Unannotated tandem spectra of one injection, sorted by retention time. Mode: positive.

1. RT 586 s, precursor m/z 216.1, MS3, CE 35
mz: [83.7,129.0,145.0,154.1,155.1,169.2,169.9,171.1,172.2,180.4,181.1,186.2,198.2,199.2]
rel: [6,95,2,2,3,4,1,20,1,1,3,2,93,100]

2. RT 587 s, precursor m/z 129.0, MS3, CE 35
mz: [83.9,101.1,111.9]
rel: [100,7,2]

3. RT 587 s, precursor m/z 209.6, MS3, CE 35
mz: [109.9,111.0,137.8,156.2,164.1,165.0,180.0,181.1,182.5,186.6,192.1,193.1,194.6,200.5,201.2]
rel: [11,1,2,3,50,1,11,3,3,31,100,3,41,74,5]

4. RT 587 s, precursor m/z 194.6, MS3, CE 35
mz: [110.1,111.1,156.1,164.0,171.5,172.2,179.1,180.4,185.6]
rel: [21,1,8,4,100,7,32,2,26]

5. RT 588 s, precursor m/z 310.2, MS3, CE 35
mz: [128.0,166.1,178.1,193.0,204.1,219.2,221.0,222.2,237.1,239.1,248.3,249.3,263.2,264.2,266.1,275.2,281.2,292.2,293.3]
rel: [2,5,3,13,5,2,2,2,3,44,3,1,10,2,11,1,8,9,100]

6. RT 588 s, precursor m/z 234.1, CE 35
mz: [84.1,129.0,130.1,147.0,171.1,192.9,198.0,199.1,204.0,209.1,210.5,211.3,212.1,216.1,217.1,225.0,225.8,227.1]
rel: [5,54,1,2,13,4,11,4,1,2,43,3,4,100,30,26,2,10]

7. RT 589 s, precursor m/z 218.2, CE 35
mz: [129.0,182.7,194.6,200.2,201.2,209.6]
rel: [4,3,21,18,4,100]

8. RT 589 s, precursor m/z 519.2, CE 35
mz: [186.1,195.3,267.2,268.2,276.2,325.3,357.2,359.5,366.3,389.4,404.4,429.2,435.0,438.2,438.9,471.1,473.2,483.4,484.5,501.4,503.0,510.6]
rel: [5,7,24,6,10,4,88,6,5,8,10,9,9,100,4,7,6,4,5,12,4,6]

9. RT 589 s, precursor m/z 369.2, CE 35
mz: [239.1,293.2,310.2,339.2,350.3,352.3,360.5]
rel: [1,8,100,1,1,2,3]

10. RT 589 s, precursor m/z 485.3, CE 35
mz: [151.9,226.1,229.2,240.4,263.3,269.9,280.1,298.4,325.4,339.3,343.3,357.3,377.4,380.2,381.2,386.4,400.5,408.4,409.5,426.3,461.0,470.6]
rel: [2,4,5,3,3,2,12,2,5,33,4,100,5,3,2,21,3,9,4,21,8,6]

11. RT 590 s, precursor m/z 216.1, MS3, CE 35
mz: [84.0,111.9,129.0,153.2,170.0,170.9,198.1,199.2,207.6]
rel: [9,3,100,1,5,16,98,84,3]

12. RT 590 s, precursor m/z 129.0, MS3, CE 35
mz: [84.0,110.9]
rel: [100,4]

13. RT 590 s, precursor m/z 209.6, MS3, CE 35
mz: [89.3,110.0,122.1,138.0,152.1,156.1,164.0,165.1,180.0,180.8,182.6,186.5,187.2,188.8,192.0,193.0,194.6,200.6]
rel: [1,16,2,2,1,6,56,3,12,1,6,15,5,1,100,5,44,75]

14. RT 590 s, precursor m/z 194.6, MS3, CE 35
mz: [110.0,154.5,156.0,164.1,171.6,172.2,179.1,180.2,185.7]
rel: [14,2,6,4,100,7,18,1,38]

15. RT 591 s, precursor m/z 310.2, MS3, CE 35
mz: [127.9,178.1,193.2,195.1,203.9,219.2,221.1,222.3,231.2,232.3,237.1,239.1,248.3,249.1,263.2,266.2,275.1,281.2,292.4,293.2]
rel: [2,7,14,3,2,3,4,3,2,3,2,37,6,8,5,10,2,3,14,100]

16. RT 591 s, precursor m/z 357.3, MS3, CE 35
mz: [124.2,141.9,152.0,179.1,196.9,226.4,229.2,243.9,258.3,262.3,270.4,280.5,298.3,312.3,339.3]
rel: [4,7,9,2,4,4,100,4,23,2,5,2,35,10,4]

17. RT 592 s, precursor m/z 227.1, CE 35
mz: [109.9,137.8,156.1,180.0,181.0,192.0,209.1,210.1]
rel: [8,9,5,10,1,2,33,100]

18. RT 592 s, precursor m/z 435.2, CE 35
mz: [151.9,180.0,181.1,191.9,209.0,210.1,227.2,245.2,251.3,262.2,280.2,298.2,364.1,388.3,389.6,394.9,400.2,417.2,418.3,423.0,423.7,426.5]
rel: [1,2,1,1,4,7,32,1,2,1,7,4,3,73,3,1,100,36,29,1,2,1]

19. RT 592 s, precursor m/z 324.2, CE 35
mz: [212.3,268.1,315.2,315.8]
rel: [2,100,7,4]

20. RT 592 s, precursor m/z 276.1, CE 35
mz: [84.9,129.0,130.0,144.8,146.4,147.2,162.8,186.1,195.0,195.8,201.1,222.3,234.7,240.2,241.1,257.2,258.1,259.2,264.5,267.1,268.9,271.0]
rel: [2,6,2,2,1,5,2,14,28,1,1,2,1,11,1,2,81,13,2,100,2,2]

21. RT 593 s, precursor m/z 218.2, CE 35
mz: [129.1,180.1,182.6,194.5,195.3,200.2,201.0,203.6,209.5,210.1]
rel: [5,1,4,22,2,21,5,2,100,13]

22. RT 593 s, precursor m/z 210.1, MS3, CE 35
mz: [110.0,137.9,164.0,192.1]
rel: [28,7,63,100]

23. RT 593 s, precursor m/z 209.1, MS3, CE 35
mz: [110.0,151.8,154.0,179.9,181.1,192.0]
rel: [8,2,4,100,26,16]

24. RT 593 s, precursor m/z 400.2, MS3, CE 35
mz: [164.0,191.0,245.2,263.1,353.9,372.3,382.3]
rel: [1,12,45,100,5,1,3]

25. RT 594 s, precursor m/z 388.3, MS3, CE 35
mz: [179.1,210.3,233.1,251.2,320.4,357.4,370.7]
rel: [35,8,100,72,2,5,4]

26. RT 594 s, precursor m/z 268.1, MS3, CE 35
mz: [183.2,184.0,196.2,212.1,252.1]
rel: [2,2,3,100,12]

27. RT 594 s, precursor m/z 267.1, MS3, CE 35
mz: [114.9,144.7,153.1,162.8,171.3,176.9,186.0,190.1,258.4]
rel: [3,17,11,6,11,6,100,3,29]

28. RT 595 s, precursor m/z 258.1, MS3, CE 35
mz: [83.8,129.0,130.1,195.0,213.1,222.2,240.2,241.2,249.1]
rel: [2,42,3,3,7,68,100,15,10]

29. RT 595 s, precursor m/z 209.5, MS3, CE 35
mz: [110.0,136.1,138.0,156.0,164.0,165.1,180.1,181.0,182.6,185.7,186.6,188.6,192.0,193.1,194.8,200.5]
rel: [12,2,3,4,66,2,10,4,4,2,29,2,100,3,45,98]

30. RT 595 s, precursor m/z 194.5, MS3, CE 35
mz: [110.0,151.1,156.0,164.0,171.6,172.8,179.1,180.3,185.6]
rel: [31,3,6,8,100,3,33,3,43]

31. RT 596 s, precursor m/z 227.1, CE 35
mz: [109.9,137.9,156.0,180.0,192.0,209.1,210.0]
rel: [6,7,7,9,2,37,100]

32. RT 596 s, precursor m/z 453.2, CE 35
mz: [192.0,209.0,210.1,227.1]
rel: [2,1,9,100]

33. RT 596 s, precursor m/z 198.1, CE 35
mz: [82.9,97.2,110.0,137.8,152.0,156.0,180.0]
rel: [1,2,16,5,33,14,100]

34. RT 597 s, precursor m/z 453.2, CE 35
mz: [180.1,209.1,210.1,211.1,227.1,228.1,435.6]
rel: [1,2,10,9,100,78,2]

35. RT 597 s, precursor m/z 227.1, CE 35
mz: [110.0,111.0,137.9,138.9,156.3,157.0,180.0,181.1,186.8,193.0,210.0,211.1,213.6]
rel: [2,3,3,3,1,4,2,8,1,2,34,100,1]

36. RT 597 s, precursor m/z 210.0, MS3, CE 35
mz: [109.9,137.9,164.1,192.0]
rel: [23,7,65,100]

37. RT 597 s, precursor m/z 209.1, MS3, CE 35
mz: [109.9,152.1,154.0,180.0,181.1,192.0]
rel: [8,3,5,100,32,15]

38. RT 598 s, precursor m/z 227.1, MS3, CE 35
mz: [110.0,137.8,156.0,180.0,181.2,192.0,209.1,210.0]
rel: [6,7,6,11,1,4,35,100]

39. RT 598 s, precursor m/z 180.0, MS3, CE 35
mz: [110.0,151.9]
rel: [1,100]

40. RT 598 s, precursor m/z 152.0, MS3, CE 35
mz: [109.9,123.9,134.1]
rel: [100,5,7]

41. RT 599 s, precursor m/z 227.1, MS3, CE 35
mz: [109.9,137.8,156.1,180.0,209.1,210.1]
rel: [5,5,3,7,28,100]

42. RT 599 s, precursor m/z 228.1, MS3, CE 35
mz: [110.1,137.6,139.1,157.1,180.3,181.0,210.1,211.0]
rel: [2,2,4,12,4,3,39,100]

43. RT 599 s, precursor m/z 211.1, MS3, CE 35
mz: [110.0,111.0,138.0,138.8,164.0,165.0,193.0]
rel: [11,17,3,5,8,67,100]

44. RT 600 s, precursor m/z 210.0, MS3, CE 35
mz: [110.1,111.0,154.9,163.9,180.0,181.1,182.1,191.9,193.0]
rel: [6,4,3,7,6,100,22,8,17]

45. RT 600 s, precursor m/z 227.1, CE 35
mz: [110.0,137.9,156.1,179.9,181.2,192.1,198.2,209.1,210.0]
rel: [7,6,6,10,1,2,1,37,100]

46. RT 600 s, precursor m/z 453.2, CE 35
mz: [209.3,210.1,227.1]
rel: [3,8,100]

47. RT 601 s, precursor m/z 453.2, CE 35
mz: [165.1,181.1,209.0,210.1,211.1,227.1,228.1,399.8]
rel: [1,2,3,11,5,100,51,1]

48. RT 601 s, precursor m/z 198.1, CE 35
mz: [95.2,97.0,110.0,137.9,152.0,156.0,180.1]
rel: [1,2,17,5,42,13,100]

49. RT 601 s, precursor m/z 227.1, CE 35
mz: [109.9,111.1,137.8,138.9,156.0,157.1,180.1,181.1,182.3,193.1,199.0,210.1,211.1]
rel: [3,6,3,5,3,5,1,10,1,2,1,39,100]

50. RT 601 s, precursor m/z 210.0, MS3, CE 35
mz: [109.9,138.0,164.0,192.1]
rel: [29,5,67,100]

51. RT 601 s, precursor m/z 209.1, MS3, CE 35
mz: [110.0,154.0,179.4,180.1,181.1,192.1]
rel: [10,7,3,100,24,23]

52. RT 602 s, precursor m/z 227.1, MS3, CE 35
mz: [110.0,137.9,156.1,180.0,181.1,192.1,209.1,210.1]
rel: [5,9,6,10,2,1,34,100]

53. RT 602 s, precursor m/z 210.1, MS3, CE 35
mz: [110.0,137.7,148.2,164.0,192.0]
rel: [17,11,2,66,100]

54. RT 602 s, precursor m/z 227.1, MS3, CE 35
mz: [110.0,138.0,156.0,180.1,209.0,210.1]
rel: [4,3,7,13,29,100]

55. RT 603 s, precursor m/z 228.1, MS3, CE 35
mz: [138.8,153.9,155.9,156.9,167.4,181.0,192.9,210.0,211.0]
rel: [2,3,3,10,1,9,1,44,100]

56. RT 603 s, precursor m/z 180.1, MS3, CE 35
mz: [151.9]
rel: [100]

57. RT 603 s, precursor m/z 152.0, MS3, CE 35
mz: [110.0,134.1]
rel: [100,15]

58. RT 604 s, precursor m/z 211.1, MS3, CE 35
mz: [109.9,111.0,138.3,139.0,164.0,165.1,193.0]
rel: [10,14,3,4,7,53,100]

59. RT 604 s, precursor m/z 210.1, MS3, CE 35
mz: [110.1,110.9,152.9,154.0,154.9,164.1,180.0,181.0,182.0,192.0,193.1]
rel: [3,4,2,1,2,7,9,100,28,14,28]

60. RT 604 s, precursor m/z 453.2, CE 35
mz: [180.0,209.2,210.1,227.1]
rel: [2,2,10,100]

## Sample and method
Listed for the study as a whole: food metagenome, blank sample
Instrument: LTQ-FT (Thermo Fisher Scientific)
This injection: food: Pork hum; organism: food metagenome
Dataset: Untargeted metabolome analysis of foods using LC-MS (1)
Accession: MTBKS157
